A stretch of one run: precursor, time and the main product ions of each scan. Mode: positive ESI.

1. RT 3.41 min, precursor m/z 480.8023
strong (>30%): 89.060 103.041 133.086 177.112 221.138
medium (5-30%): 134.091 166.091 232.130 265.163 287.182 349.196 353.222 473.286 479.245

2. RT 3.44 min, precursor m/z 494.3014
strong (>30%): 89.060 133.085 177.112
medium (5-30%): 134.092 155.098 193.046 199.124 221.138 243.149 265.164 309.190 475.216 492.247 494.304

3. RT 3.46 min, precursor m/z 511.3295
strong (>30%): 87.048 89.060 103.039 133.088 177.111 221.139 243.145 502.826 505.290 511.328
medium (5-30%): 147.062 235.124 503.314 503.812

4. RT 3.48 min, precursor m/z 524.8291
strong (>30%): 89.061 133.086 177.112 221.138 523.266
medium (5-30%): 102.066 130.087 175.097 178.111 199.125 223.145 317.716 353.217 516.320

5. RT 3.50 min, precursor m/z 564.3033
strong (>30%): 564.305
medium (5-30%): 86.095 89.060 177.116 178.038 281.094 282.112 284.139 295.044 309.180 491.928 531.213 560.802 561.368

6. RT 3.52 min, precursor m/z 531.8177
strong (>30%): 103.042 117.091 133.086 147.063 161.125 177.116 188.106 191.129 339.717 429.270 515.337 516.345 516.822 530.246

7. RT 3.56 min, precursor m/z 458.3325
strong (>30%): 133.087 441.306 442.293 458.328
medium (5-30%): 89.062 117.091 124.080 161.118 165.110 206.890 247.138 276.144 371.187 442.331

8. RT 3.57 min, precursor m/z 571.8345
strong (>30%): 89.059 133.086 177.110
medium (5-30%): 147.105 178.115 191.088 203.125 221.137 366.130 455.251 475.230 494.790 560.860 568.859

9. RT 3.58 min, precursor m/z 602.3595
strong (>30%): 89.059 133.087 177.110 591.368 599.382 599.880 602.352
medium (5-30%): 146.097 166.087 178.114 590.864 591.864 593.341 599.235

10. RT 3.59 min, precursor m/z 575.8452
strong (>30%): 103.036 133.085 147.064 177.114 217.107 237.072 513.618 536.646 574.292
medium (5-30%): 219.126 235.057 300.006 558.328 559.359

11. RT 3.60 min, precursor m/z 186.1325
strong (>30%): 163.113 186.131
medium (5-30%): 99.065 121.099 127.093 133.101 143.997 145.105 145.933 168.104 169.122

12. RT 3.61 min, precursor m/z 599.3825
strong (>30%): 133.085 177.111 599.379
medium (5-30%): 89.061 103.043 191.087 235.115 279.147 288.197 323.172 353.233 391.233 593.855 597.857

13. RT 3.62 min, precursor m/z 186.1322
strong (>30%): 163.115 164.118 186.131
medium (5-30%): 127.094 128.083 143.959 145.100 163.994

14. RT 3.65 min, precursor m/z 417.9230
strong (>30%): 133.087
medium (5-30%): 88.057 129.050 145.097 167.106 177.111 221.134 235.097 251.912 289.189 301.141 301.178 404.857 407.246

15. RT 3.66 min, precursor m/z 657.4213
strong (>30%): 89.060 133.086 177.114
medium (5-30%): 117.091 166.088 199.119 221.134 265.164 295.680 309.188 353.214 397.240 655.354 655.870

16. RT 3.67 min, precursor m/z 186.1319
strong (>30%): 163.116
medium (5-30%): 119.976 120.053 127.104 143.995 145.106 145.935 146.101 162.806 164.116 167.107 174.967 181.126 186.132

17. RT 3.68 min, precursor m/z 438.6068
strong (>30%): 89.062 133.085 177.114
medium (5-30%): 102.070 117.092 129.102 131.069 134.091 155.098 177.156 209.095 218.142 261.124 283.191

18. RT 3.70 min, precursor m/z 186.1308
strong (>30%): 163.117 186.131
medium (5-30%): 75.026 79.026 99.060 126.966 127.095 143.090 145.098 158.006 164.115 165.108 169.111 173.913

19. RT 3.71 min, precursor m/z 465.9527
strong (>30%): 89.060 133.086 177.113 221.141
medium (5-30%): 117.087 134.089 154.101 166.089 210.114 222.143 243.146 265.162 393.225 460.274

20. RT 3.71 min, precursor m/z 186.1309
strong (>30%): 145.106 163.115 186.133
medium (5-30%): 93.039 99.969 104.058 127.094 128.096 143.959 156.076 164.116 176.942
weak (<5%): 163.184

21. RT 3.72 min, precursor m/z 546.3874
strong (>30%): 103.078 529.357 546.384
medium (5-30%): 113.060 135.097 177.111 191.137 296.156 329.878 340.202 502.248 530.360 542.002 544.370

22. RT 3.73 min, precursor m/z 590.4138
strong (>30%): 133.087 177.110 573.381 590.417
medium (5-30%): 102.073 103.089 134.063 191.123 211.154 305.076 423.302 440.760 576.940 588.397

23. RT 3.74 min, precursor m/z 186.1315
strong (>30%): 145.105 163.117 186.128
medium (5-30%): 89.047 127.092 133.098 135.083 139.113 149.094 164.146

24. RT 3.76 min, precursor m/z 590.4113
strong (>30%): 590.412
medium (5-30%): 101.065 105.092 133.087 147.101 191.124 265.166 325.135 325.220 337.219 441.066 563.935 573.373 588.404

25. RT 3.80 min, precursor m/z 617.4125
strong (>30%): 101.060 103.073 133.081 177.112 235.152 236.156 249.149 254.241 267.076 281.203 381.232 386.300 390.750 552.944

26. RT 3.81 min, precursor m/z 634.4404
strong (>30%): 133.082 177.116 219.124 632.423 634.441
medium (5-30%): 105.092 115.081 233.178 237.161 240.153 481.836 596.831 617.418 630.623

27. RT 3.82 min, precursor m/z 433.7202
strong (>30%): 193.049
medium (5-30%): 113.062 133.084 149.020 150.026 194.052 214.080 228.121 237.071 237.144 329.656 371.227 409.168 422.734

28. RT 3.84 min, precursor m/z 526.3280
strong (>30%): 89.060 103.041 104.044 133.085 177.115 221.142
medium (5-30%): 103.076 121.038 145.071 161.122 191.114 223.150 239.121 499.817

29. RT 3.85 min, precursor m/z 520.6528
strong (>30%): 87.043 125.084 131.081 133.083 156.098 163.128 177.114 221.137 243.156 338.191 395.149
medium (5-30%): 193.049 251.087 518.281

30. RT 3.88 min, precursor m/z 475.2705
strong (>30%): 193.048 194.053 237.073
medium (5-30%): 89.061 148.104 228.946 281.099 325.130 328.161 370.201 451.947 460.735 466.758 467.263

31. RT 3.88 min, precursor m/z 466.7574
strong (>30%): 193.048 237.077
medium (5-30%): 89.061 101.060 102.069 133.085 149.035 177.092 177.142 228.133 381.003 381.131 439.282 465.207

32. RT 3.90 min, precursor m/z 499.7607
strong (>30%): 193.051 237.076
medium (5-30%): 89.059 161.119 177.110 194.052 219.162 239.086 321.141 328.654 460.730 481.261 491.238 497.240

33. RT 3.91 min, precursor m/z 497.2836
strong (>30%): 193.050 237.075
medium (5-30%): 89.062 103.079 133.086 149.024 155.093 177.113 238.076 306.136 325.123 481.244 488.765 497.288

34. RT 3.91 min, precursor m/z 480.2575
strong (>30%): 133.087 193.049 237.080
medium (5-30%): 89.062 177.114 194.053 210.116 272.099 281.109 347.696 423.224 435.295 445.240 471.730

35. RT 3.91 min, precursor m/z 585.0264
strong (>30%): 89.061 103.041 117.090 133.085 155.109 177.113 205.148 221.140 265.176
medium (5-30%): 80.055 201.113 305.157 371.182 569.263

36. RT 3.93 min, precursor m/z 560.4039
strong (>30%): 543.374 560.403
medium (5-30%): 117.999 133.087 147.102 161.116 175.131 189.116 205.148 309.086 388.946 479.192 482.001 558.373

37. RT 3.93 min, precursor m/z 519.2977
strong (>30%): 193.049 237.077
medium (5-30%): 89.062 133.086 149.029 177.111 194.054 195.053 281.099 284.118 510.777 511.284 513.262 519.299

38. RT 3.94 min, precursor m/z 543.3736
strong (>30%): 89.062 117.092 127.041 161.115 177.107 193.052 199.126 205.149 219.157 283.132 507.192 507.331 532.786 541.320

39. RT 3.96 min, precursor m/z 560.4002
strong (>30%): 102.070 133.086 177.111 205.142 238.182 285.107 309.193 351.226 355.984 543.372 551.333 555.079 558.378 560.403

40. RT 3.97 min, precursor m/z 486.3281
strong (>30%): 89.061 133.086 177.113 221.141
medium (5-30%): 102.069 124.081 135.107 155.101 178.114 265.166 327.212 368.200 393.211 437.239

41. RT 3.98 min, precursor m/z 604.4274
strong (>30%): 602.402 604.423
medium (5-30%): 89.061 133.082 191.095 204.122 214.127 237.171 243.086 261.955 268.195 303.161 306.209 397.970

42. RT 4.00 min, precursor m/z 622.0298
strong (>30%): 622.030
medium (5-30%): 269.938 311.949 477.986 540.002
weak (<5%): 79.053 89.063 133.081 228.117 351.955 393.967 411.975 455.989 558.026

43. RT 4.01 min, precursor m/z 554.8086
strong (>30%): 133.088 193.047 237.079
medium (5-30%): 89.062 149.028 175.098 237.050 284.128 325.131 373.224 397.261 471.888 479.763 551.684

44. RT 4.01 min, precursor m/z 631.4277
strong (>30%): 103.040 115.078 124.082 133.092 147.104 176.100 198.134 212.200 221.184 275.152 346.715 377.775 441.973 610.363

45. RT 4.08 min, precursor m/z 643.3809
strong (>30%): 193.049 237.076
medium (5-30%): 117.089 133.090 177.110 178.121 194.059 221.136 265.158 274.180 325.134 326.075 386.192 614.365

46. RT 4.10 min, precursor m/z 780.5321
strong (>30%): 177.112 780.531
medium (5-30%): 89.058 133.089 145.083 145.103 317.887 356.231 518.798 522.304 600.167 763.520 766.192 778.913

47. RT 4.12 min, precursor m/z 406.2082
strong (>30%): 389.175
medium (5-30%): 89.062 133.084 147.101 155.071 161.130 164.105 235.155 253.168 277.151 301.168 327.343 381.246 390.274

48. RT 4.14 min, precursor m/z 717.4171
strong (>30%): 193.051 237.076 717.415
medium (5-30%): 103.074 133.084 144.077 175.101 177.111 281.104 324.149 347.186 361.199 639.989 708.905

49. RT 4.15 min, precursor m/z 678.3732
strong (>30%): 101.060 117.094 133.092 177.113 193.052 204.070 219.124 224.135 237.069 238.170 325.128 350.159 397.021 602.727

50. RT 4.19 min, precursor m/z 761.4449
strong (>30%): 89.059 193.049 237.078 265.158 329.202 429.138 573.325 613.341 754.211
medium (5-30%): 164.921 221.136 235.121 656.382 723.646

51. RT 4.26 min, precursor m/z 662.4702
strong (>30%): 221.139 459.300 662.471
medium (5-30%): 133.083 149.129 254.089 325.067 333.230 361.175 442.169 503.254 523.754 584.381 645.443

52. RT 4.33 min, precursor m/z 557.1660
strong (>30%): 89.059 124.082 133.085 146.093 155.098 166.096 177.111 210.122 219.124 221.133 255.092 327.204 355.200
medium (5-30%): 199.123

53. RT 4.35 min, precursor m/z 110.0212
strong (>30%): 86.008 98.513 110.021
weak (<5%): 98.576

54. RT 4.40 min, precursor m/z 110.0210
strong (>30%): 77.000 78.000 81.997 87.005 96.009 99.018

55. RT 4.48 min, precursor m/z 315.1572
strong (>30%): 155.086 183.119 187.076 197.131 210.133 213.223 241.190 243.204 254.166 271.206 289.218 295.250 303.171 315.158

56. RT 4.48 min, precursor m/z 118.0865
strong (>30%): 118.088
medium (5-30%): 117.957
weak (<5%): 118.345

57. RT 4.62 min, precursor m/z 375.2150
strong (>30%): 373.194
medium (5-30%): 103.039 195.123 240.235 277.178 283.338 298.098 301.704 312.057 331.213 337.194 356.180 357.190 358.169

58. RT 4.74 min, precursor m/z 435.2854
strong (>30%): 139.052 228.122 435.286
medium (5-30%): 103.089 147.105 176.129 224.163 227.149 263.192 291.150 316.124 333.240 339.802 361.240

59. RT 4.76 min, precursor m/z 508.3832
strong (>30%): 193.053 508.382
medium (5-30%): 89.068 106.090 133.091 161.079 206.058 227.127 228.187 235.063 336.945 415.178 504.542 506.318

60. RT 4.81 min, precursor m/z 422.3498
strong (>30%): 422.345
medium (5-30%): 125.133 176.150 223.123 229.200 239.157 272.242 300.302 324.230 383.162 404.294 420.253 420.327 420.373

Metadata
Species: Homo sapiens
Mass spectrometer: maXis
Preparation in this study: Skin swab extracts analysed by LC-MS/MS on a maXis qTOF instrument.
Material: skin swab extract
Study: skin swabs
Keywords: skin swabs, lesions
